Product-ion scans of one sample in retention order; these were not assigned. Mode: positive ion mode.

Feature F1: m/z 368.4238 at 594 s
160.078:64 184.890:126 196.867:74 224.966:52 240.017:38 321.208:74 344.937:40 364.817:50 366.266:57 366.663:33 368.427:999

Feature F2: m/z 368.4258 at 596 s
107.966:32 109.063:49 184.891:105 199.000:27 200.846:28 232.132:35 282.816:36 297.990:26 321.987:47 324.325:27 340.856:27 368.424:999

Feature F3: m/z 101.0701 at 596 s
100.076:103 100.112:50 100.514:121 101.071:999 101.510:43

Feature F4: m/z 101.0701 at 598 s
98.008:39 101.070:999

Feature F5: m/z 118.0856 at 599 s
101.058:97 118.086:999

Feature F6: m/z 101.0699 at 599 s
97.009:52 97.996:62 101.071:999

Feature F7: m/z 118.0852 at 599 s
76.935:54 118.085:999

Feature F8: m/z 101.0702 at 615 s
78.994:25 89.000:49 92.946:31 98.005:141 101.069:999

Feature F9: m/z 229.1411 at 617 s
105.056:117 155.971:100 161.000:69 163.002:72 163.968:65 182.985:93 184.884:124 186.981:69 190.097:86 195.133:65 202.109:55 229.142:999

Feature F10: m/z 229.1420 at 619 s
133.961:73 145.074:90 163.964:179 173.080:126 184.873:118 184.891:102 186.976:57 229.142:999

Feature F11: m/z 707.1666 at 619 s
80.948:71 89.060:89 135.005:55 184.076:187 279.121:66 302.802:57 379.248:55 386.096:57 578.611:62 601.180:59 624.589:62 631.618:80 705.444:62 707.168:999

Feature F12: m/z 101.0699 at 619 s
100.074:134 100.512:168 101.070:999 101.179:51 101.255:70

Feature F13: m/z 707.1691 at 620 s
163.000:97 184.069:413 221.132:90 225.044:253 366.777:97 375.089:108 444.821:87 506.404:132 563.540:94 577.638:87 703.583:125 705.458:87 705.592:101 707.169:999

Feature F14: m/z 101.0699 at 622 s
98.005:105 101.069:999

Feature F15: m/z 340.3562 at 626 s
162.856:57 184.891:67 340.359:999

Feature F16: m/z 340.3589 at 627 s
80.945:905 82.945:999 130.118:749 138.910:593 147.115:968 184.877:624 191.907:905 244.859:874 247.822:843 302.798:593 312.301:656

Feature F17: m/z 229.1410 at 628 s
115.958:49 119.976:61 129.972:73 148.088:88 161.000:70 163.963:58 166.951:64 181.976:110 184.889:104 212.237:79 215.088:64 229.141:999

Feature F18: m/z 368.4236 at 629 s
80.944:35 100.074:33 114.087:31 128.954:31 139.114:48 143.068:33 184.859:31 184.887:71 198.870:48 347.912:44 349.301:38 366.302:35 366.373:130 368.424:999

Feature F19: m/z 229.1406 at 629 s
145.953:82 157.081:133 163.971:197 164.968:61 184.886:75 188.115:88 211.129:88 229.140:999

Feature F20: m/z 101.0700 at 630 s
98.006:104 101.070:999

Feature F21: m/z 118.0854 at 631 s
104.942:81 118.086:999

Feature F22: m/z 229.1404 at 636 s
106.951:76 129.970:41 137.912:64 137.985:103 143.995:82 145.950:76 159.968:50 175.148:70 186.982:59 188.981:62 190.896:64 200.963:32 229.141:999

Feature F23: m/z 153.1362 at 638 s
84.057:76 112.087:69 115.965:80 153.138:999

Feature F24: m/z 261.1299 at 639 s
80.946:178 90.976:98 174.914:57 220.862:87 230.875:68 236.014:42 248.912:91 261.130:999

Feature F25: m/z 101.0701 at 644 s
100.951:27 101.001:32 101.037:30 101.071:999

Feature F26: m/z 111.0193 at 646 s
88.000:165 97.009:568 99.997:204 100.016:204 102.953:68 106.014:999 109.017:238

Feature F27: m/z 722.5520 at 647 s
184.073:193 184.889:80 185.076:62 213.076:50 269.025:51 488.064:47 556.897:42 577.517:45 580.763:53 591.747:41 685.439:68 719.461:54 719.525:50 722.553:999

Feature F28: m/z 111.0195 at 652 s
89.003:351 97.006:601 100.009:453 101.010:259 101.130:268 106.014:777 109.018:999

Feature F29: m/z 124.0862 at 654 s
99.948:8 124.086:999

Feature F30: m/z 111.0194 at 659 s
88.003:348 94.063:106 96.979:136 97.009:737 98.006:126 100.011:313 101.015:141 106.014:999 107.014:252 108.883:111 109.020:504 111.021:182

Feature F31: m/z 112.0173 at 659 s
78.997:223 88.004:421 88.999:149 92.879:110 97.010:675 98.006:254 99.979:136 100.012:359 101.011:96 102.958:110 106.014:999 109.018:337 110.017:272

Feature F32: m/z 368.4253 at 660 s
80.950:95 82.944:101 154.951:41 184.894:55 186.888:41 191.105:44 201.972:41 252.874:67 302.827:58 320.951:53 350.182:51 352.245:48 366.379:53 368.424:999

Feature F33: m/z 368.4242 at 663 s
80.948:32 90.993:53 95.082:42 169.118:42 171.095:46 184.889:104 198.964:38 208.069:45 217.133:50 262.859:42 284.808:38 284.945:34 285.814:43 368.425:999

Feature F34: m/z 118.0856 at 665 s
116.971:246 117.961:49 118.085:999

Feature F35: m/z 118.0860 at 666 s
75.986:103 94.941:143 106.015:151 115.965:81 118.084:999

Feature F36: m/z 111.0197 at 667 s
79.000:120 88.003:295 89.002:303 92.049:90 93.001:120 97.008:999 100.013:184 105.999:158 106.015:666 106.979:128 106.997:55 107.144:77 109.016:580 111.023:154

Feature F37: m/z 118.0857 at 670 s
75.053:68 118.087:999

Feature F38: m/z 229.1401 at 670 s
146.068:74 148.076:89 149.068:43 181.974:101 186.982:55 188.148:49 190.876:86 192.100:70 199.076:64 229.139:999

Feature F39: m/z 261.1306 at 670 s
80.946:139 170.992:82 208.888:114 210.879:53 219.885:110 220.864:49 238.878:57 259.121:126 261.131:999

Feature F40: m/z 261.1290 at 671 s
90.970:55 98.098:73 167.079:92 175.088:110 184.885:64 193.970:92 220.868:58 232.124:58 238.880:64 245.086:73 261.128:999

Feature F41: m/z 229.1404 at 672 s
90.972:57 147.094:83 148.086:54 181.969:57 184.892:126 190.896:77 200.972:31 211.106:80 215.116:66 229.141:999

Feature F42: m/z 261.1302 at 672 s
80.945:175 136.090:61 140.903:64 175.995:61 184.887:93 191.930:93 194.016:79 243.881:82 245.154:93 261.131:999

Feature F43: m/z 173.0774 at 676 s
130.060:272 173.079:999

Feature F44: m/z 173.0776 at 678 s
115.050:80 130.057:55 151.938:109 173.077:999

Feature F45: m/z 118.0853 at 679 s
98.949:77 118.086:999

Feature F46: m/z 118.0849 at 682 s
94.941:69 118.084:999

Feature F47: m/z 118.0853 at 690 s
94.943:135 118.085:999

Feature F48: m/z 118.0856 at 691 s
112.957:62 118.086:999

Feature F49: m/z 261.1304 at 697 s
80.948:99 90.973:85 116.971:68 135.001:197 171.014:65 176.013:65 221.858:71 222.855:68 252.910:51 259.151:88 259.214:58 261.132:999

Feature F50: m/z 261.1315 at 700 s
80.947:61 123.094:70 159.120:31 162.982:67 172.985:56 175.998:67 222.963:70 223.897:31 228.902:128 238.883:92 244.179:78 245.067:70 261.132:999

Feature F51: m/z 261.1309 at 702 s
84.046:65 90.972:68 91.979:46 125.083:84 127.109:54 147.044:65 169.115:90 192.086:65 201.047:95 228.887:60 233.903:84 237.999:54 244.096:62 261.131:999

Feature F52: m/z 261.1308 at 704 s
80.946:98 130.073:54 134.999:85 164.072:60 172.088:54 182.074:65 190.097:65 218.107:57 221.151:57 233.146:41 237.978:39 237.999:41 259.120:44 261.130:999

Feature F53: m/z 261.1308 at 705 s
80.947:187 82.942:68 134.081:93 168.094:68 178.126:81 196.003:64 201.140:74 205.117:74 210.888:81 220.868:97 236.102:97 237.999:55 245.067:61 261.130:999

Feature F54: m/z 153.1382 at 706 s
107.082:42 108.078:67 110.066:82 110.092:70 115.965:76 153.137:999

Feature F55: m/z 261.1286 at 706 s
80.946:117 90.976:80 115.961:134 135.065:87 162.994:90 184.887:97 204.074:63 217.107:120 220.865:74 227.053:84 245.157:80 246.902:87 251.238:120 261.130:999

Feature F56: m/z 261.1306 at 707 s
80.948:47 166.108:86 177.073:62 220.067:52 220.858:57 244.115:57 245.148:52 261.132:999

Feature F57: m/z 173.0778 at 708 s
127.058:38 130.058:184 131.044:67 173.075:999

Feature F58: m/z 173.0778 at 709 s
100.063:67 130.062:179 130.167:45 133.076:58 171.096:106 173.077:999

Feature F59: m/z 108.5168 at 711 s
98.009:999

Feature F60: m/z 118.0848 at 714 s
76.933:63 92.948:87 118.085:999

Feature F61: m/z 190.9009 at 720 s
80.948:375 104.007:500 107.062:607 119.974:375 125.068:838 133.067:321 148.081:410 149.070:589 150.093:375 167.964:625 172.068:357 173.074:446 189.092:393 190.900:999

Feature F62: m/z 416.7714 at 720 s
80.946:999 107.970:149 162.995:108 190.902:226 191.142:136 208.911:122 229.892:145 246.851:194 250.852:104 344.279:113 346.798:176 361.166:163 398.125:108 414.359:185

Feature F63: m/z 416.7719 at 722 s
80.947:999 82.942:166 132.993:132 133.990:94 190.902:211 212.025:90 226.950:102 232.060:102 242.857:173 250.853:102 300.809:170 342.343:109 414.279:102 414.335:94

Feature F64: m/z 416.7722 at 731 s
80.912:109 80.946:999 82.943:271 104.007:97 162.909:125 171.888:129 184.887:356 190.903:344 208.913:154 242.849:133 248.861:150 284.816:158 312.144:138 415.209:154

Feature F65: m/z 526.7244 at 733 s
80.947:138 190.903:999 191.902:210 196.870:103 221.082:83 268.941:90 270.228:148 275.881:90 278.821:107 298.973:86 352.803:114 359.222:117 384.087:127 387.225:86

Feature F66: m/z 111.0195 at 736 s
88.005:999 89.004:288 96.994:189 97.009:828 98.007:540 100.011:567 106.015:405 107.010:522 109.019:432 111.020:189

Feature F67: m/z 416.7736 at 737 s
80.947:999 90.979:151 132.988:94 158.964:114 165.052:102 180.065:122 184.893:212 208.902:98 241.111:114 248.861:367 279.795:98 295.095:98 369.774:98 414.322:175

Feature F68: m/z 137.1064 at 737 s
80.945:131 137.106:999

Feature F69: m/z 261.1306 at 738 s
91.979:48 137.007:61 174.103:50 175.099:63 191.860:61 210.885:75 220.860:36 222.074:48 233.873:54 235.892:43 239.763:50 243.872:45 261.130:999

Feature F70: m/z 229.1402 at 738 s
109.047:38 119.972:33 128.956:50 148.084:33 163.965:136 167.049:35 172.096:48 185.882:25 186.981:116 188.977:55 204.989:46 205.021:37 217.097:51 229.140:999

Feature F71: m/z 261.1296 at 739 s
80.945:41 82.944:48 90.976:43 91.088:55 116.971:36 161.088:39 203.120:105 215.893:59 220.869:36 261.131:999

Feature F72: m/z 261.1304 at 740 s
80.947:113 135.004:81 148.071:72 188.080:90 210.885:54 221.151:86 230.875:77 233.899:86 251.910:77 261.133:999

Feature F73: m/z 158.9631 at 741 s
90.975:999 115.963:86 133.967:70

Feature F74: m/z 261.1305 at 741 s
80.947:54 87.043:62 90.980:81 134.997:43 136.082:59 184.037:62 184.897:48 193.050:46 194.012:59 202.871:59 219.159:73 227.059:62 237.997:65 261.131:999

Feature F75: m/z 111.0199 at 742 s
78.999:188 88.005:523 97.009:999 100.013:411 106.016:170 107.014:176 109.019:570 111.020:188

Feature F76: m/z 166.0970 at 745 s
80.947:234 81.043:115 83.060:96 96.907:88 107.967:88 124.035:92 124.089:394 125.069:80 126.026:46 135.970:107 150.064:84 166.095:999

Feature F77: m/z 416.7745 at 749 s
80.947:999 82.944:222 190.899:308 191.900:111 216.916:206 218.921:123 228.220:99 245.082:115 273.997:136 349.183:107 369.770:99 398.095:99 414.357:99 415.087:99

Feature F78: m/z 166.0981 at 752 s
82.945:129 83.059:366 124.086:920 125.077:317 145.073:59 150.103:168 166.099:999

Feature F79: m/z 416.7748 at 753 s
80.947:999 82.945:160 90.980:234 98.953:112 107.964:108 190.904:316 190.946:117 208.824:125 208.847:125 222.953:108 242.855:143 266.036:121 300.813:121 351.892:125

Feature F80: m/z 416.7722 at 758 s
80.947:999 135.006:119 164.104:68 188.893:68 211.207:116 219.948:95 229.864:88 246.074:85 248.863:71 276.938:85 301.148:88 311.302:95 375.021:71 415.229:180

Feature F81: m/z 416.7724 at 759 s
80.933:141 80.949:999 82.945:238 180.871:165 262.857:184 291.864:121 294.974:116 301.971:145 317.211:136 336.983:121 341.053:121 370.015:179 373.195:141 415.012:160

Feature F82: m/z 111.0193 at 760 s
97.010:999 98.006:151 106.015:389 109.019:139

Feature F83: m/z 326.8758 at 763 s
90.975:917 125.073:104 158.965:999 159.968:175 190.862:125 195.102:107 232.880:107 239.888:175 256.888:111 258.117:111 261.894:383 262.224:179 263.892:279 279.895:218

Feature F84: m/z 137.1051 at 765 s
120.046:103 137.108:999

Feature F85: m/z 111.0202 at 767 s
88.003:430 97.006:538 101.954:522 106.014:999 107.014:399 109.016:384

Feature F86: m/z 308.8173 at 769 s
80.947:999 82.930:192 82.943:167 90.975:687 135.001:125 138.903:338 140.905:182 148.937:172 156.916:120 184.887:151 241.130:130 243.937:120 262.892:135 268.057:130

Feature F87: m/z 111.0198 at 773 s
97.006:999

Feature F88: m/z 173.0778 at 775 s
113.067:56 130.061:187 132.078:61 134.069:61 173.078:999

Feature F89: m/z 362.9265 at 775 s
80.948:162 90.977:129 158.962:354 162.908:183 170.028:121 196.865:191 226.896:96 226.952:999 233.027:100 243.943:137 245.081:92 259.138:146 360.998:117 361.177:125

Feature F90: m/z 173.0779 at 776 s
130.057:79 131.087:40 151.939:155 173.080:999

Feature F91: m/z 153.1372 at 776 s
125.056:69 125.105:58 153.136:999

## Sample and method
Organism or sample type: Mus musculus
Mass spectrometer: maXis
Data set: CalTech murine model autism study
MassIVE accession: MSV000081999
